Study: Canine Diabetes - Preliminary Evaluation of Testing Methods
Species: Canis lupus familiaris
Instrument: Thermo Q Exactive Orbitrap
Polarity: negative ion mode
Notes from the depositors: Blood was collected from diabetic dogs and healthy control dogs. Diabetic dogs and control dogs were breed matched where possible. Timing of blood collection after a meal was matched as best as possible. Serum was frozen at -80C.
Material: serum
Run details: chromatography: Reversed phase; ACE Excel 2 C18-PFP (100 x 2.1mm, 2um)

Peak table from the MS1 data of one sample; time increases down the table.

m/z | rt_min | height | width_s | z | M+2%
88.8991 | 2.90 | 1.3e5 | 2 | - | -
89.0751 | 2.92 | 1.6e5 | 3 | - | -
88.9011 | 2.95 | 1.1e5 | 5 | - | -
89.0751 | 2.98 | 1.2e5 | 3 | - | -
235.0221 | 3.01 | 1.1e5 | 4 | 1 | -
88.8991 | 3.01 | 1.0e5 | 2 | - | -
121.0295 | 3.02 | 1.4e5 | 7 | - | -
192.0699 | 3.02 | 1.2e5 | 4 | - | -
115.0400 | 3.03 | 1.3e5 | 17 | - | -
88.9653 | 3.04 | 2.2e5 | 13 | - | -
88.8986 | 3.08 | 1.4e5 | 3 | - | -
89.0752 | 3.09 | 1.9e5 | 3 | - | -
147.0663 | 3.09 | 9.4e4 | 5 | - | -
92.0066 | 3.09 | 1.8e5 | 43 | - | -
172.0614 | 3.12 | 9.1e4 | 5 | - | -
88.9006 | 3.16 | 1.1e5 | 2 | - | -
197.0313 | 3.16 | 8.8e4 | 4 | - | -
89.0753 | 3.21 | 1.3e5 | 2 | - | -
88.9653 | 3.23 | 2.2e5 | 7 | - | -
88.8988 | 3.25 | 1.2e5 | 1 | - | -
88.9008 | 3.25 | 1.0e5 | 2 | - | -
89.0752 | 3.29 | 1.1e5 | 1 | - | -
192.0699 | 3.32 | 9.9e4 | 4 | - | -
88.9007 | 3.33 | 1.0e5 | 2 | - | -
242.0669 | 3.35 | 3.1e5 | 5 | - | -
147.0663 | 3.35 | 1.3e5 | 4 | - | -
316.0416 | 3.35 | 1.1e5 | 6 | - | -
325.9967 | 3.35 | 7.5e4 | 6 | 1 | -
354.0142 | 3.35 | 1.1e5 | 5 | 1 | -
224.0564 | 3.35 | 8.1e4 | 5 | - | -
118.9873 | 3.35 | 8.4e4 | 273 | - | -
100.9878 | 3.36 | 2.0e5 | 69 | - | -
128.9805 | 3.36 | 1.1e5 | 239 | - | -
292.0438 | 3.36 | 8.9e4 | 5 | - | -
97.0038 | 3.36 | 7.3e4 | 6 | - | -
132.9950 | 3.36 | 2.7e5 | 5 | - | -
186.0866 | 3.36 | 2.3e5 | 4 | - | -
389.1423 | 3.36 | 7.8e4 | 4 | - | -
383.1222 | 3.36 | 5.2e5 | 4 | 1 | 2
310.0244 | 3.36 | 2.5e5 | 5 | - | -
238.0250 | 3.37 | 1.5e5 | 5 | 1 | 32
210.9721 | 3.37 | 1.6e5 | 6 | - | -
266.9447 | 3.37 | 8.8e4 | 7 | - | -
162.9823 | 3.37 | 8.7e4 | 20 | - | -
288.9495 | 3.37 | 8.7e4 | 6 | - | -
117.9863 | 3.38 | 2.6e5 | 283 | - | -
249.0573 | 3.38 | 8.7e4 | 6 | - | -
89.0750 | 3.38 | 1.1e5 | 4 | - | -
121.0295 | 3.40 | 1.5e5 | 16 | - | -
144.0666 | 3.43 | 7.9e4 | 6 | - | -
88.8992 | 3.43 | 9.7e4 | 1 | - | -
89.0764 | 3.44 | 9.7e4 | 1 | - | -
92.0066 | 3.47 | 1.7e5 | 11 | - | -
100.9878 | 3.48 | 1.3e5 | 1 | - | -
88.9655 | 3.49 | 2.1e5 | 7 | - | -
88.8991 | 3.50 | 1.3e5 | 2 | - | -
89.0750 | 3.50 | 1.5e5 | 2 | - | -
88.9013 | 3.51 | 7.4e4 | 2 | - | -
92.0066 | 3.51 | 1.6e5 | 1 | - | -
284.9175 | 3.52 | 7.3e4 | 34 | - | -
146.9386 | 3.54 | 2.1e5 | 171 | - | -
146.9611 | 3.59 | 2.9e5 | 348 | - | -
89.0751 | 3.60 | 1.5e5 | 1 | - | -
88.8988 | 3.60 | 8.9e4 | 2 | - | -
312.9424 | 3.61 | 3.3e5 | 142 | - | -
418.9028 | 3.61 | 2.0e5 | 127 | - | -
129.0194 | 3.61 | 1.6e5 | 11 | - | -
88.9011 | 3.61 | 1.1e5 | 1 | - | -
263.0229 | 3.61 | 1.1e5 | 14 | 1 | -
115.0401 | 3.62 | 7.6e4 | 7 | - | -
88.8991 | 3.64 | 1.0e5 | 2 | - | -
89.0237 | 3.65 | 3.0e5 | 94 | 1 | -
145.0506 | 3.65 | 1.9e5 | 5 | - | -
100.9879 | 3.69 | 1.6e5 | 25 | - | -
88.9664 | 3.70 | 1.9e5 | 1 | - | -
162.0594 | 3.72 | 1.3e5 | 5 | 1 | -
88.9008 | 3.73 | 7.8e4 | 5 | - | -
72.9925 | 3.74 | 3.0e5 | 9 | - | -
89.0764 | 3.77 | 8.8e4 | 1 | - | -
142.0509 | 3.78 | 1.2e5 | 6 | - | -
219.0774 | 3.80 | 9.8e4 | 5 | 1 | -
240.9105 | 3.82 | 8.9e4 | 142 | - | -
89.0095 | 3.83 | 2.4e5 | 4 | - | -
89.0748 | 3.84 | 2.2e5 | 3 | - | -
88.8992 | 3.84 | 1.8e5 | 4 | - | -
88.9012 | 3.85 | 1.1e5 | 2 | - | -
89.0769 | 3.85 | 9.4e4 | 2 | - | -
143.0349 | 3.87 | 1.1e5 | 6 | - | -
89.0749 | 3.89 | 1.1e5 | 3 | - | -
88.8992 | 3.91 | 9.9e4 | 4 | - | -
100.9878 | 3.91 | 1.4e5 | 1 | - | -
202.9651 | 3.95 | 2.5e5 | 16 | - | -
100.9879 | 3.95 | 1.5e5 | 5 | - | -
903.6516 | 3.95 | 8.0e4 | 16 | - | -
188.9129 | 3.97 | 2.7e5 | 298 | - | -
109.0287 | 3.98 | 6.1e5 | 15 | - | -
334.9206 | 3.98 | 1.4e5 | 198 | - | -
370.9925 | 3.98 | 1.0e5 | 12 | - | -
79.9567 | 3.98 | 5.3e5 | 5 | - | -
318.9440 | 3.98 | 3.6e5 | 17 | - | -
248.9417 | 3.98 | 7.1e4 | 15 | - | -
220.9759 | 3.99 | 1.1e5 | 15 | - | -
80.9643 | 3.99 | 7.5e4 | 2 | - | -
332.9004 | 3.99 | 7.1e4 | 14 | - | -
153.0227 | 3.99 | 7.7e4 | 10 | - | -
268.9424 | 4.00 | 2.6e5 | 12 | 1 | -
379.9825 | 4.00 | 1.2e5 | 11 | - | -
362.9341 | 4.00 | 2.0e5 | 17 | - | -
328.9583 | 4.00 | 8.4e4 | 16 | - | -
201.8018 | 4.00 | 8.4e4 | 8 | - | -
189.2572 | 4.01 | 9.2e4 | 2 | - | -
238.9870 | 4.01 | 7.5e4 | 6 | - | -
250.9867 | 4.01 | 3.5e5 | 14 | 1 | -
301.9669 | 4.01 | 1.7e5 | 16 | - | -
222.9355 | 4.01 | 1.5e5 | 31 | - | -
203.9730 | 4.01 | 9.6e4 | 15 | - | -
512.9389 | 4.01 | 9.4e4 | 9 | - | -
462.9331 | 4.01 | 7.7e4 | 11 | - | -
195.8107 | 4.01 | 5.8e5 | 11 | - | -
160.8421 | 4.01 | 4.3e5 | 15 | - | -
162.8390 | 4.01 | 4.2e5 | 15 | - | -
199.8048 | 4.01 | 3.4e5 | 11 | - | -
257.8191 | 4.01 | 1.8e5 | 11 | - | -
100.9878 | 4.02 | 1.6e5 | 1 | - | -
123.0089 | 4.02 | 1.3e5 | 18 | - | -
222.9914 | 4.02 | 1.2e5 | 15 | - | -
79.9566 | 4.02 | 5.7e5 | 4 | - | -
108.0209 | 4.03 | 2.6e5 | 15 | - | -
210.9676 | 4.03 | 2.2e5 | 16 | - | -
402.9577 | 4.03 | 1.4e5 | 12 | - | -
257.9774 | 4.03 | 1.0e5 | 15 | - | -
204.9808 | 4.03 | 5.9e5 | 17 | - | -
191.9852 | 4.03 | 2.4e5 | 13 | - | -
401.9648 | 4.03 | 2.2e5 | 12 | - | -
324.9867 | 4.03 | 9.2e4 | 14 | - | -
188.7155 | 4.03 | 7.2e4 | 2 | - | -
206.9962 | 4.03 | 1.2e5 | 13 | - | -
189.0542 | 4.04 | 1.9e5 | 13 | - | -
100.9878 | 4.04 | 1.5e5 | 2 | - | -
164.8358 | 4.04 | 1.2e5 | 15 | - | -
80.9644 | 4.04 | 8.1e4 | 3 | - | -
406.9236 | 4.05 | 3.6e5 | 17 | 1 | -
188.9200 | 4.05 | 1.5e5 | 6 | - | -
506.9217 | 4.05 | 1.1e5 | 11 | - | -
93.0076 | 4.06 | 8.8e4 | 115 | - | -
246.9448 | 4.07 | 2.1e5 | 20 | - | -
89.0751 | 4.07 | 2.1e5 | 2 | - | -
255.8224 | 4.07 | 1.9e5 | 14 | - | -
189.2571 | 4.07 | 1.6e5 | 2 | - | -
88.8988 | 4.07 | 1.3e5 | 2 | - | -
188.7113 | 4.07 | 1.1e5 | 2 | - | -
188.7186 | 4.07 | 9.4e4 | 2 | - | -
88.9011 | 4.08 | 1.2e5 | 1 | - | -
412.9408 | 4.08 | 1.4e5 | 19 | - | -
100.9879 | 4.08 | 1.3e5 | 4 | - | -
324.9618 | 4.08 | 1.0e5 | 18 | - | -
189.0576 | 4.08 | 1.4e5 | 4 | - | -
189.9741 | 4.09 | 1.1e5 | 2 | - | -
278.9801 | 4.09 | 1.0e5 | 49 | - | -
92.0067 | 4.11 | 1.8e5 | 38 | - | -
89.0096 | 4.12 | 2.4e5 | 17 | - | -
89.0748 | 4.12 | 1.5e5 | 3 | - | -
88.8994 | 4.12 | 1.4e5 | 1 | - | -
189.9741 | 4.14 | 9.1e4 | 5 | - | -
89.0098 | 4.15 | 2.3e5 | 10 | - | -
260.0231 | 4.15 | 2.0e5 | 10 | - | -
88.9652 | 4.16 | 2.3e5 | 8 | - | -
100.9879 | 4.16 | 1.6e5 | 88 | - | -
92.0066 | 4.17 | 1.8e5 | 19 | - | -
298.9167 | 4.18 | 3.2e5 | 96 | - | -
188.0927 | 4.19 | 7.4e4 | 7 | - | -
88.9666 | 4.20 | 1.8e5 | 2 | - | -
88.8992 | 4.22 | 1.2e5 | 1 | - | -
88.9007 | 4.24 | 1.0e5 | 2 | - | -
89.0767 | 4.24 | 9.7e4 | 2 | - | -
142.0509 | 4.30 | 7.7e4 | 6 | - | -
89.0102 | 4.32 | 2.3e5 | 9 | - | -
128.0354 | 4.33 | 1.0e5 | 7 | - | -
88.8990 | 4.34 | 1.2e5 | 2 | - | -
89.0750 | 4.34 | 1.5e5 | 3 | - | -
222.9469 | 4.35 | 9.7e4 | 257 | - | -
134.9938 | 4.37 | 3.1e5 | 277 | - | -
88.9649 | 4.40 | 2.4e5 | 13 | - | -
88.9010 | 4.40 | 7.9e4 | 3 | - | -
89.0109 | 4.43 | 1.8e5 | 2 | - | -
88.8986 | 4.45 | 1.2e5 | 3 | - | -
89.0752 | 4.45 | 1.6e5 | 1 | - | -
88.9013 | 4.46 | 9.7e4 | 3 | - | -
88.8993 | 4.50 | 1.2e5 | 1 | - | -
307.9289 | 4.51 | 9.7e4 | 113 | - | -
88.8990 | 4.56 | 1.4e5 | 2 | - | -
89.0750 | 4.57 | 1.7e5 | 2 | - | -
176.9359 | 4.57 | 7.9e4 | 257 | - | -
88.9008 | 4.59 | 1.2e5 | 2 | - | -
89.0767 | 4.59 | 9.2e4 | 4 | - | -
92.0066 | 4.59 | 1.5e5 | 7 | - | -
89.0097 | 4.63 | 2.4e5 | 20 | - | -
284.9175 | 4.64 | 7.4e4 | 115 | - | -
196.9206 | 4.66 | 9.9e4 | 157 | - | -
88.9014 | 4.67 | 1.0e5 | 3 | - | -
162.8391 | 4.67 | 2.5e5 | 15 | 1 | -
131.0350 | 4.68 | 4.1e5 | 6 | - | -
89.0749 | 4.68 | 1.6e5 | 3 | - | -
88.8991 | 4.68 | 1.5e5 | 3 | - | -
382.0989 | 4.68 | 1.9e5 | 8 | 1 | -
164.8360 | 4.69 | 7.6e4 | 13 | - | -
160.8420 | 4.69 | 2.6e5 | 15 | - | -
256.9551 | 4.71 | 7.3e4 | 65 | - | -
92.0066 | 4.72 | 1.6e5 | 11 | - | -
89.0096 | 4.76 | 2.4e5 | 17 | - | -
88.9009 | 4.77 | 9.9e4 | 1 | - | -
88.9650 | 4.80 | 2.4e5 | 6 | - | -
89.0753 | 4.83 | 1.4e5 | 4 | - | -
88.9012 | 4.85 | 7.8e4 | 3 | - | -
88.8990 | 4.88 | 1.2e5 | 5 | - | -
117.0557 | 4.90 | 1.9e5 | 7 | - | -
88.9652 | 4.91 | 2.4e5 | 8 | - | -
186.9648 | 4.91 | 2.0e5 | 301 | - | -
89.0752 | 4.91 | 1.8e5 | 3 | - | -
88.9015 | 4.92 | 9.0e4 | 3 | - | -
232.0283 | 4.93 | 7.1e4 | 6 | - | -
92.0066 | 4.94 | 1.7e5 | 20 | - | -
172.9404 | 4.99 | 2.6e5 | 267 | - | -
89.0753 | 5.01 | 1.7e5 | 1 | - | -
88.9007 | 5.01 | 1.2e5 | 1 | - | -
88.9658 | 5.04 | 2.3e5 | 2 | - | -
228.9599 | 5.05 | 4.0e5 | 263 | 1 | -
89.0746 | 5.05 | 1.0e5 | 2 | - | -
218.9458 | 5.09 | 5.4e5 | 286 | - | -
203.0561 | 5.10 | 8.9e4 | 7 | - | -
89.0764 | 5.12 | 7.3e4 | 1 | - | -
88.9657 | 5.16 | 2.3e5 | 1 | - | -
92.0066 | 5.17 | 1.6e5 | 12 | - | -
89.0754 | 5.17 | 1.8e5 | 2 | - | -
88.9010 | 5.17 | 1.0e5 | 2 | - | -
88.8985 | 5.18 | 1.2e5 | 3 | - | -
198.9363 | 5.19 | 1.7e5 | 221 | - | -
88.9652 | 5.20 | 2.4e5 | 14 | - | -
224.9627 | 5.21 | 7.1e4 | 179 | - | -
262.9355 | 5.24 | 5.1e5 | 265 | - | -
216.9299 | 5.25 | 1.6e5 | 253 | - | -
89.0768 | 5.25 | 8.2e4 | 2 | - | -
89.0751 | 5.25 | 1.2e5 | 3 | - | -
117.0557 | 5.26 | 7.2e4 | 7 | - | -
89.0116 | 5.31 | 9.3e4 | 2 | - | -
88.8989 | 5.32 | 1.6e5 | 2 | - | -
89.0751 | 5.33 | 1.9e5 | 3 | - | -
88.9010 | 5.34 | 1.2e5 | 2 | - | -
235.0822 | 5.34 | 2.5e5 | 7 | 1 | -
89.0758 | 5.35 | 1.1e5 | 1 | - | -
240.9278 | 5.38 | 1.4e5 | 126 | - | -
153.0228 | 5.39 | 1.2e5 | 14 | - | -
89.0753 | 5.39 | 1.2e5 | 1 | - | -
88.9661 | 5.41 | 2.3e5 | 2 | - | -
88.8988 | 5.41 | 1.1e5 | 2 | - | -
88.9011 | 5.42 | 8.8e4 | 2 | - | -
89.0761 | 5.43 | 1.0e5 | 2 | - | -
89.0093 | 5.43 | 2.4e5 | 19 | - | -
89.0750 | 5.47 | 1.9e5 | 1 | - | -
88.8988 | 5.47 | 1.5e5 | 1 | - | -
89.0109 | 5.47 | 1.7e5 | 2 | - | -
89.0764 | 5.47 | 1.5e5 | 1 | - | -
88.9010 | 5.47 | 1.4e5 | 2 | - | -
88.9654 | 5.48 | 2.3e5 | 5 | - | -
89.0096 | 5.54 | 2.3e5 | 5 | - | -
89.0748 | 5.54 | 1.7e5 | 3 | - | -
88.8994 | 5.55 | 1.3e5 | 2 | - | -
220.0648 | 5.58 | 3.6e5 | 8 | 1 | -
88.9656 | 5.62 | 2.3e5 | 7 | - | -
88.9012 | 5.62 | 1.0e5 | 2 | - | -
100.9879 | 5.63 | 1.5e5 | 11 | - | -
89.0098 | 5.64 | 2.4e5 | 19 | - | -
92.0067 | 5.64 | 1.7e5 | 40 | - | -
402.0901 | 5.65 | 1.1e5 | 5 | - | -
356.0846 | 5.66 | 2.7e5 | 6 | 1 | -
380.0822 | 5.66 | 7.1e4 | 5 | 1 | -
266.0894 | 5.66 | 1.3e5 | 6 | - | -
88.8992 | 5.67 | 1.5e5 | 4 | - | -
89.0748 | 5.67 | 1.7e5 | 3 | - | -
134.0472 | 5.67 | 3.8e5 | 6 | 1 | -
88.9013 | 5.67 | 9.3e4 | 1 | - | -
84.9903 | 5.68 | 1.8e5 | 331 | - | -
89.0752 | 5.71 | 1.5e5 | 2 | - | -
88.8991 | 5.72 | 1.4e5 | 4 | - | -
117.0557 | 5.75 | 4.3e5 | 6 | 1 | -
100.9879 | 5.79 | 1.2e5 | 5 | - | -
88.9654 | 5.80 | 2.0e5 | 15 | - | -
88.8990 | 5.81 | 1.2e5 | 2 | - | -
220.0648 | 5.83 | 6.3e5 | 5 | 1 | 5
245.1141 | 5.86 | 8.0e4 | 5 | - | -
89.0764 | 5.87 | 7.5e4 | 1 | - | -
264.0547 | 5.88 | 1.1e5 | 8 | 1 | -
100.9879 | 5.88 | 1.1e5 | 4 | - | -
89.0750 | 5.89 | 1.0e5 | 2 | - | -
89.0766 | 5.90 | 8.9e4 | 1 | - | -
88.9013 | 5.90 | 7.7e4 | 1 | - | -
100.9879 | 5.92 | 9.4e4 | 5 | - | -
160.8420 | 5.93 | 3.1e5 | 19 | - | -
162.8391 | 5.93 | 2.9e5 | 18 | - | -
164.8360 | 5.93 | 1.0e5 | 18 | - | -
201.0404 | 5.94 | 8.1e4 | 11 | 1 | -
185.0430 | 5.95 | 3.8e5 | 5 | - | -
175.0142 | 5.95 | 8.9e4 | 5 | - | -
247.0131 | 5.95 | 1.4e5 | 5 | 1 | -
115.0401 | 5.95 | 8.8e4 | 6 | - | -
229.0328 | 5.96 | 1.5e5 | 5 | - | -
115.9990 | 5.98 | 8.3e4 | 60 | - | -
92.0250 | 6.00 | 1.3e5 | 12 | - | -
92.0066 | 6.01 | 1.5e5 | 1 | - | -
100.9879 | 6.03 | 8.9e4 | 7 | - | -
92.0250 | 6.05 | 1.4e5 | 2 | - | -
92.0067 | 6.05 | 1.6e5 | 3 | - | -
89.0100 | 6.06 | 1.6e5 | 11 | - | -
246.0730 | 6.08 | 3.0e5 | 3 | 1 | -
282.0497 | 6.08 | 1.4e5 | 2 | - | -
336.0670 | 6.09 | 1.9e5 | 3 | 1 | -
557.1362 | 6.09 | 1.5e5 | 2 | 1 | -
135.0306 | 6.10 | 3.4e5 | 2 | 1 | -
379.0507 | 6.10 | 2.9e5 | 2 | 1 | -
92.0250 | 6.10 | 1.7e5 | 2 | - | -
88.9654 | 6.10 | 1.7e5 | 5 | - | -
148.0252 | 6.10 | 1.6e5 | 55 | - | -
365.0508 | 6.10 | 8.5e4 | 2 | - | -
535.1543 | 6.10 | 4.4e5 | 2 | 1 | 10
313.0790 | 6.10 | 3.5e5 | 2 | 1 | -
131.0350 | 6.10 | 2.2e5 | 4 | - | -
269.0893 | 6.10 | 2.0e5 | 2 | 1 | -
92.0067 | 6.10 | 1.7e5 | 6 | - | -
368.0846 | 6.10 | 9.2e4 | 2 | 1 | -
115.0149 | 6.10 | 8.8e4 | 94 | - | -
208.0648 | 6.11 | 3.8e5 | 5 | 1 | -
397.0312 | 6.11 | 2.2e5 | 2 | 1 | -
325.0321 | 6.11 | 1.6e5 | 2 | 1 | 35
403.0484 | 6.11 | 1.0e5 | 3 | - | -
381.0672 | 6.11 | 8.7e4 | 2 | 1 | -
100.9879 | 6.12 | 9.0e4 | 4 | - | -
89.0749 | 6.12 | 8.5e4 | 5 | - | -
103.0147 | 6.12 | 1.4e5 | 96 | - | -
88.8993 | 6.12 | 8.0e4 | 2 | - | -
218.0127 | 6.12 | 7.1e4 | 3 | - | -
92.0066 | 6.17 | 1.7e5 | 1 | - | -
92.0250 | 6.18 | 1.8e5 | 3 | - | -
88.8991 | 6.18 | 8.5e4 | 2 | - | -
79.9567 | 6.19 | 1.2e5 | 2 | - | -
89.0751 | 6.19 | 9.9e4 | 1 | - | -
181.0367 | 6.19 | 1.9e5 | 3 | - | -
169.0983 | 6.20 | 1.6e5 | 4 | - | -
159.0663 | 6.21 | 2.2e5 | 3 | 1 | -
142.0873 | 6.21 | 1.2e5 | 4 | - | -
275.0712 | 6.21 | 7.3e4 | 2 | - | -
187.0360 | 6.22 | 1.2e5 | 42 | - | -
362.0168 | 6.22 | 9.8e4 | 5 | 1 | -
170.0919 | 6.23 | 3.6e5 | 3 | - | -
132.9951 | 6.23 | 1.9e5 | 4 | - | -
148.9546 | 6.23 | 1.7e5 | 7 | - | -
97.0040 | 6.23 | 1.7e5 | 4 | - | -
146.0097 | 6.23 | 1.2e5 | 50 | - | -
210.9726 | 6.23 | 1.1e5 | 4 | - | -
208.0619 | 6.23 | 8.0e4 | 3 | - | -
294.0296 | 6.23 | 5.5e5 | 4 | 1 | -
372.0796 | 6.23 | 4.9e5 | 2 | 1 | -
328.0899 | 6.23 | 4.7e5 | 2 | 1 | -
350.0720 | 6.23 | 1.8e5 | 2 | 1 | -
318.0606 | 6.23 | 1.4e5 | 2 | 1 | 36
300.0471 | 6.23 | 1.3e5 | 4 | - | -
338.0192 | 6.23 | 9.6e4 | 4 | - | -
155.0099 | 6.23 | 9.0e4 | 41 | - | -
114.0196 | 6.23 | 3.3e5 | 80 | - | -
118.0146 | 6.23 | 2.1e5 | 89 | - | -
316.0670 | 6.23 | 1.7e5 | 3 | - | -
310.0021 | 6.23 | 1.4e5 | 5 | - | -
169.0255 | 6.23 | 1.4e5 | 52 | - | -
139.0150 | 6.23 | 1.2e5 | 61 | - | -
142.0146 | 6.23 | 1.2e5 | 49 | - | -
226.0724 | 6.23 | 1.2e5 | 3 | - | -
468.0283 | 6.23 | 1.0e5 | 4 | - | -
201.0152 | 6.23 | 9.1e4 | 38 | 1 | -
84.0087 | 6.24 | 5.3e5 | 33 | - | -
103.0035 | 6.24 | 4.2e5 | 54 | - | -
138.0309 | 6.24 | 2.4e5 | 13 | - | -
502.0887 | 6.24 | 2.3e5 | 2 | 1 | -
92.0067 | 6.24 | 2.0e5 | 22 | - | -
132.0303 | 6.24 | 1.7e5 | 74 | - | -
157.0254 | 6.24 | 1.6e5 | 59 | - | -
102.0195 | 6.24 | 1.5e5 | 72 | - | -
117.0193 | 6.24 | 1.1e5 | 8 | - | -
126.0198 | 6.24 | 9.2e4 | 75 | - | -
100.9879 | 6.24 | 8.8e4 | 6 | - | -
127.9993 | 6.24 | 7.7e4 | 39 | - | -
158.0095 | 6.24 | 1.0e5 | 43 | - | -
240.9788 | 6.24 | 8.7e4 | 6 | - | -
123.0082 | 6.24 | 7.2e4 | 6 | - | -
180.0666 | 6.24 | 1.7e5 | 4 | 1 | -
287.9877 | 6.24 | 1.0e5 | 5 | - | -
303.9741 | 6.24 | 8.2e4 | 6 | - | -
160.0253 | 6.24 | 7.8e4 | 28 | - | -
436.9346 | 6.25 | 1.2e5 | 7 | - | -
149.0091 | 6.25 | 7.4e4 | 42 | - | -
92.0250 | 6.25 | 2.0e5 | 5 | 1 | -
188.9864 | 6.25 | 1.7e5 | 7 | - | -
